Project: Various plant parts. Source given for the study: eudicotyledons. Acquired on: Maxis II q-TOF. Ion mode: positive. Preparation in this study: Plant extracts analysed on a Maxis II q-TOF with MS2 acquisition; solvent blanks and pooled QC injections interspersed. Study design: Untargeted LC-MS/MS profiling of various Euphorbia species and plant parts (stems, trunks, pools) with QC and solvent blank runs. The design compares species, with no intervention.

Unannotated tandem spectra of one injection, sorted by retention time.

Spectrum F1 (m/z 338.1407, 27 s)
- high: 173.044 201.039 155.034
- mid: 219.050 127.039 145.050 85.067 285.096
- low: 303.105 275.111 174.047 191.054 103.076 183.028

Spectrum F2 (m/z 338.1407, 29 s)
- high: 173.044 201.038 155.033
- mid: 219.049 127.039 145.050 85.067 275.109
- low: 285.096 303.107 191.053 174.048 99.044 137.023

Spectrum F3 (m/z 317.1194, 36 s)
- high: 83.050 283.156 85.067
- mid: 159.061 127.037 175.099 167.071 209.055 301.089 256.059 155.033 133.098 301.138
- low: 212.063

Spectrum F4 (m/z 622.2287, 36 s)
- high: 320.133
- low: 321.137 133.086 173.045 303.104 285.096 275.113 85.066

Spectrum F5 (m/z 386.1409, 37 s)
- high: 159.065 215.054 351.106 169.049
- mid: 91.056 187.060 233.065 127.039
- low: 155.033 352.110 173.045 205.069 216.058 160.067

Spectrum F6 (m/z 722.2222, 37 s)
- high: 354.118 351.106
- mid: 391.098 386.143 215.054 355.120 159.064
- low: 233.064 173.045 352.111 91.056 387.146 187.057 337.089

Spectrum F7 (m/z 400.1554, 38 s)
- high: 173.081 365.122
- mid: 229.070 91.056 201.073 247.079 183.065 127.039
- low: 155.033 366.124 92.058 174.083 319.074 133.086

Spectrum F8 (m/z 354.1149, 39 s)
- high: 173.044 91.056 354.118
- mid: 127.039 155.033 137.058 319.083 309.095 201.037 169.049
- low: 174.048 215.052 291.086 337.089

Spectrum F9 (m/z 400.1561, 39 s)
- high: 173.080 365.122 229.069
- mid: 91.056 201.075 247.079 183.064 127.038
- low: 155.034 174.085 366.123 173.043 319.117 248.083

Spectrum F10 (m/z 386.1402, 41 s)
- high: 215.053 169.049 233.064 187.060 159.063 351.106
- mid: 91.056 127.040
- low: 352.106 305.101 216.055 201.034 173.042 141.052

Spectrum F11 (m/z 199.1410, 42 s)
- high: 172.133
- mid: 72.085 199.142
- low: 183.098 173.135 165.091 107.047 167.104

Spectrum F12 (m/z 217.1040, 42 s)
- high: 217.107 172.132 199.143 173.080
- mid: 186.056 155.073 183.099 72.084
- low: 199.100 111.045 200.146 158.061 89.060 173.135

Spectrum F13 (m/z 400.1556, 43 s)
- high: 229.070 247.079 183.063 173.080 365.122 91.056
- mid: 201.076 127.037 173.045 230.070
- low: 201.037 155.036 366.121 137.059

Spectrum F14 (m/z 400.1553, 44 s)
- high: 229.070 183.065 247.080
- mid: 365.122 173.082 201.076 91.056
- low: 127.039 155.034 230.071 366.124 319.114 219.086 173.045

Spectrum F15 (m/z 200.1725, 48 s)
- high: 183.149 156.138
- mid: 72.084
- low: 184.152 157.141

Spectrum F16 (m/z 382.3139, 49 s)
- high: 183.149
- mid: 156.138
- low: 184.152

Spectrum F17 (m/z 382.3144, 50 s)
- high: 183.149
- mid: 156.138
- low: 184.152

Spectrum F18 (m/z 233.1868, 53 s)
- high: 233.189
- low: 91.055 217.109 217.156 117.069 105.069 218.116 206.102 155.086 205.099 218.159 178.092 215.168 191.081

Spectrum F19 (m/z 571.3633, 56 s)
- high: 294.184
- mid: 295.187 233.132

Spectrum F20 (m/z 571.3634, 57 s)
- high: 294.184
- mid: 295.186 233.132

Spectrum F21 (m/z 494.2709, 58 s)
- high: 311.163
- mid: 293.153 312.166 283.168
- low: 295.168 265.159 399.213 253.121 371.185 355.191 294.155 313.173 284.170 251.143

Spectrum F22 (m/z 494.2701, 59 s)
- high: 311.164
- mid: 293.153 283.168 312.167 253.122
- low: 265.157 399.217 295.168 371.185 294.157 251.144 355.188 313.175 284.170

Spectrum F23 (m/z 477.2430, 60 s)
- high: 311.164 295.167 293.152 253.119 283.165 265.162
- mid: 247.147 294.155 294.174 251.140
- low: 399.209 312.164 313.143 269.140

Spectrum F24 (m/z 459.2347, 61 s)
- high: 311.162 293.152 283.167
- mid: 253.120 265.156 312.165 295.164 251.142 294.153
- low: 247.145 275.140 254.128 237.162 284.171

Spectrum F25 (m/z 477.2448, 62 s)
- high: 311.162 295.167
- mid: 293.150 283.168 253.120 265.165 312.166 254.127
- low: 225.124 296.173 237.124 295.132 207.119 224.117

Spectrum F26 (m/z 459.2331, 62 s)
- high: 311.163
- mid: 293.151 283.166 253.121 295.163 265.159 312.164
- low: 251.144 294.153 254.127 275.143 247.146 235.115 236.113

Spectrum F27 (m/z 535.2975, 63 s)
- high: 295.167 311.161
- mid: 296.174 293.150
- low: 283.167 265.156 312.168 355.173 251.139 267.176 265.127 313.182 535.300 253.119

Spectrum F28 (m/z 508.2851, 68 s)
- high: 295.168
- mid: 355.189 296.172 313.180
- low: 356.194 267.174 311.161 277.159 109.101 293.154

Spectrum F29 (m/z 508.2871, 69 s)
- high: 295.168
- mid: 355.190 296.172 313.179
- low: 267.172 356.192 277.158 311.163 109.100

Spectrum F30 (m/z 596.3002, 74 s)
- high: 293.152 311.163
- mid: 381.205 381.173 265.156 312.167 294.154
- low: 275.142 395.185 353.175 399.179 413.195 247.145 363.162

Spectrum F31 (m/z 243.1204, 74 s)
- high: 113.060
- mid: 183.140
- low: 144.101 102.849 181.058 184.147 156.137 138.092 176.057 137.101 91.122 149.090 139.079 179.106

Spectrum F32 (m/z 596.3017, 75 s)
- high: 293.152 311.163
- mid: 294.156 381.203 381.169 312.164 265.158
- low: 275.143 363.159 353.173 283.166 399.180 395.183 413.197

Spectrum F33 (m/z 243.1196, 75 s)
- high: 113.061
- low: 114.063 183.147 137.103 183.102 227.197 133.106 135.118 226.180 171.011 71.053 171.065 211.020 226.022

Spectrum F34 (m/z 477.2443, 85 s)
- high: 311.161 293.152
- mid: 355.186 283.168 353.176 294.155 329.175 313.181 295.167 312.170
- low: 330.177 356.197 225.093 185.132

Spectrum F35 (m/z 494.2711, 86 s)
- high: 311.163
- mid: 293.151 329.174 353.173 312.166 371.185
- low: 294.156 225.091 477.249 330.176 283.167 417.229 199.074 269.114

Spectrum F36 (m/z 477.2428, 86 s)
- high: 311.162 293.154 355.190
- mid: 353.174 312.164 283.168 329.174 294.156
- low: 225.090 265.156 356.190 199.070 269.116 295.165

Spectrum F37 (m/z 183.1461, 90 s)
- high: 156.138
- mid: 183.147 72.084
- low: 85.070 157.145 137.134

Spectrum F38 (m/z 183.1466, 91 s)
- high: 156.137
- mid: 183.148 72.084
- low: 157.140 156.167 85.068

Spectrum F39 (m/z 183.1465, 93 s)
- high: 156.138
- mid: 72.085 183.149
- low: 157.141 73.090 85.067

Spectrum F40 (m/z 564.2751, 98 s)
- high: 311.163 293.152 381.169
- mid: 381.199 294.155 399.178 265.155
- low: 312.165 363.158 353.179 275.140 382.170 469.226 247.146

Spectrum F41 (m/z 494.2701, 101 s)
- high: 311.163
- mid: 283.168 312.167 459.240 293.155
- low: 329.174 327.159 345.167 265.157 310.155 237.128 346.177 313.170 399.220

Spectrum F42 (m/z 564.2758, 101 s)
- high: 311.164 293.152
- mid: 381.168 381.208 312.168 294.154 265.157 275.142 363.160
- low: 353.172 283.169 382.174 382.200 247.148

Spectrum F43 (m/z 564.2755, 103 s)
- high: 311.163 293.153
- mid: 381.170 381.202 294.156 312.165 275.141 265.158
- low: 353.174 363.158 399.178 382.174 283.167 469.222

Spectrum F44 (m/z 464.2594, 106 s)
- high: 295.168
- mid: 296.171 355.190

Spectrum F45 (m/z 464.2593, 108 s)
- high: 295.168
- mid: 296.171 355.188
- low: 356.193

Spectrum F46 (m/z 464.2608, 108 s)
- high: 295.168
- mid: 296.171 355.190
- low: 356.190

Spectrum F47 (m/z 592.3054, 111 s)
- high: 309.148 291.137
- mid: 327.159 409.200 83.050 293.152 281.151 311.161 310.151 263.143 267.139 271.133
- low: 292.139 239.107

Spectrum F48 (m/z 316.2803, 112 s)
- high: 316.284
- mid: 280.263 298.274
- low: 281.264 299.278 95.086 113.059 121.112 125.063 298.322 268.262 121.104 133.100 111.114

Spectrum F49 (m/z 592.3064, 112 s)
- high: 309.147 291.136
- mid: 409.198 83.051 327.157 281.153 293.154 310.150
- low: 311.160 239.105 292.139 263.143 253.119 391.188

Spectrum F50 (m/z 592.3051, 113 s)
- high: 309.147 291.136
- mid: 327.158 83.051 409.200 281.153 293.150 310.150 311.162 263.142 292.141
- low: 391.191 239.105 410.200

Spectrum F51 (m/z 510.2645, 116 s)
- high: 311.163
- mid: 345.168 459.237 312.168 363.179 283.169 327.158 293.150
- low: 346.172 310.156 460.239 299.162 493.243 237.125

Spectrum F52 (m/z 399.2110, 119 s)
- high: 311.162
- mid: 293.154 312.167 265.158 269.120
- low: 283.168 269.156 213.090 223.108 255.172 339.173 237.163 173.061 209.094

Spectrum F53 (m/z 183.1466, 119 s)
- high: 156.137 183.146
- mid: 72.084
- low: 157.140 113.964 159.970 85.072

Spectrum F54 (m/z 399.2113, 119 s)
- high: 311.163
- mid: 293.154 312.167 265.158
- low: 269.151 269.117 339.175 223.112 283.169 213.093 237.161 294.158 227.105 209.095

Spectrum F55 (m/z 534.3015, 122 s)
- high: 293.153
- mid: 294.156
- low: 311.163 411.216 83.051 275.142 235.147 265.157 393.206 247.147 263.141

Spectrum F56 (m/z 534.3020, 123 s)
- high: 293.153
- mid: 294.156 311.163
- low: 411.216 275.141 83.051 235.147 265.157 393.205 247.146 263.142

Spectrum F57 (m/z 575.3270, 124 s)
- high: 293.153
- low: 311.163 294.155 83.051 275.142 411.215 265.158 247.146 263.141 235.148

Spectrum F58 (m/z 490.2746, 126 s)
- high: 373.199 191.106 313.179
- mid: 285.183 295.168 374.203 314.182 229.122 253.120
- low: 241.121 327.157 283.164 267.169 286.188

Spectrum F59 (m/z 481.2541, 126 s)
- high: 463.251 393.205 293.154 83.050 464.250 481.260
- mid: 381.203 311.165 411.218 281.152 394.211 363.198
- low: 247.147 265.158

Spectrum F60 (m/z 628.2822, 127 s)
- high: 293.152
- mid: 311.162 294.154
- low: 312.168 445.176 265.158 275.140 283.166 247.145 205.062 381.210 266.163
